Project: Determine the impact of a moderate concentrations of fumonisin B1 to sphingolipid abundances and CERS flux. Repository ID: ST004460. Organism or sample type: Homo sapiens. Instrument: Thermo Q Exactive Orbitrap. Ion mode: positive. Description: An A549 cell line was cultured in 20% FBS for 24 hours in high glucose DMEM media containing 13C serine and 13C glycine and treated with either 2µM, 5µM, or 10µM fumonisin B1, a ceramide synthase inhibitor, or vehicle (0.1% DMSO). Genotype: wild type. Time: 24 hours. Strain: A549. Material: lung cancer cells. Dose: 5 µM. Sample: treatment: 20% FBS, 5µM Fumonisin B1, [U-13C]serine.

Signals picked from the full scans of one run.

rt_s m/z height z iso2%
724 1488.099 5.9e6 1 78
724 766.537 5.0e6 1 -
724 1623.212 1.9e6 - -
725 603.535 2.8e7 1 10
725 651.535 2.2e6 1 -
725 750.591 2.2e6 - -
726 1596.195 1.1e7 1 54
726 1560.195 2.1e6 - -
726 1620.195 3.4e6 1 89
727 810.601 2.1e8 1 -
727 1554.147 8.4e6 1 -
727 1512.097 5.4e6 1 -
727 780.590 2.1e6 - -
727 1494.089 1.9e6 1 108
727 1580.155 6.4e6 1 32
727 832.583 5.2e6 1 -
727 1578.146 3.6e6 1 -
727 820.622 3.6e6 - -
727 1528.129 3.1e6 1 -
727 758.606 2.4e6 - -
727 1561.198 2.3e6 1 -
727 788.332 2.0e6 1 -
728 768.554 1.5e8 1 105
728 627.535 3.7e7 1 9
728 1538.107 1.8e7 1 69
728 1536.098 7.3e6 1 -
728 718.575 4.0e7 1 -
728 790.536 4.7e6 1 85
729 738.544 9.5e6 1 23
730 676.528 2.7e6 1 26
731 537.536 8.3e6 1 8
731 824.617 4.4e6 1 -
731 720.591 6.7e7 1 10
731 494.566 2.2e6 1 -
732 836.617 5.6e7 1 16
732 742.573 3.3e6 1 -
732 858.599 2.3e6 1 -
732 738.625 9.8e6 1 14
732 782.606 2.3e6 1 -
733 653.551 2.1e6 1 -
733 774.601 1.1e8 1 12
733 779.632 1.1e8 1 12
733 794.570 1.2e7 1 -
733 796.579 8.2e6 1 9
733 778.626 4.0e6 - -
734 737.586 1.9e7 1 9
734 726.544 1.7e7 1 16
734 732.554 1.2e7 1 29
734 596.566 3.9e6 1 -
734 591.535 2.7e6 1 -
735 744.591 8.4e7 1 -
735 766.573 4.9e6 1 -
735 851.630 2.2e6 1 -
735 764.559 1.9e6 1 -
735 829.648 3.7e7 1 13
735 809.654 2.5e6 1 77
736 702.544 9.0e7 1 17
736 561.524 6.9e6 1 -
736 1404.081 3.1e6 1 62
736 540.504 1.0e7 1 5
736 575.541 6.8e6 1 10
736 332.321 2.1e6 - -
737 860.296 2.7e8 1 5
737 877.322 1.3e8 1 5
737 1736.612 1.1e7 1 24
737 920.354 1.1e7 1 -
737 1719.586 9.8e6 1 26
737 1741.567 4.6e6 1 25
737 580.496 2.7e6 1 -
737 898.252 2.4e6 1 -
737 882.278 1.8e7 1 5
737 862.632 1.6e7 1 18
738 746.606 2.3e8 1 12
738 768.588 1.7e7 1 -
738 764.640 9.9e6 1 14
738 1448.142 2.0e6 1 -
738 1492.205 2.2e6 1 39
739 848.771 6.9e6 1 18
739 758.570 6.7e6 1 -
739 822.599 2.6e6 1 -
739 704.560 2.4e6 1 54
739 742.650 2.1e6 1 -
739 812.617 9.4e7 1 13
739 800.617 4.1e7 1 12
739 684.203 1.9e7 1 34
739 922.786 1.1e7 1 23
739 818.606 5.5e6 1 -
739 773.580 3.9e6 - -
739 732.591 2.1e6 1 -
740 770.570 1.3e7 - -
740 798.541 2.2e6 1 -
741 776.559 3.0e7 1 27
741 770.606 2.5e7 1 -
741 759.638 8.8e6 1 56
741 896.293 2.2e6 1 -
741 568.297 2.0e6 - -
742 874.311 4.1e7 1 7
742 728.559 2.4e7 1 21
742 891.338 1.3e7 1 7
742 720.555 5.0e6 1 52
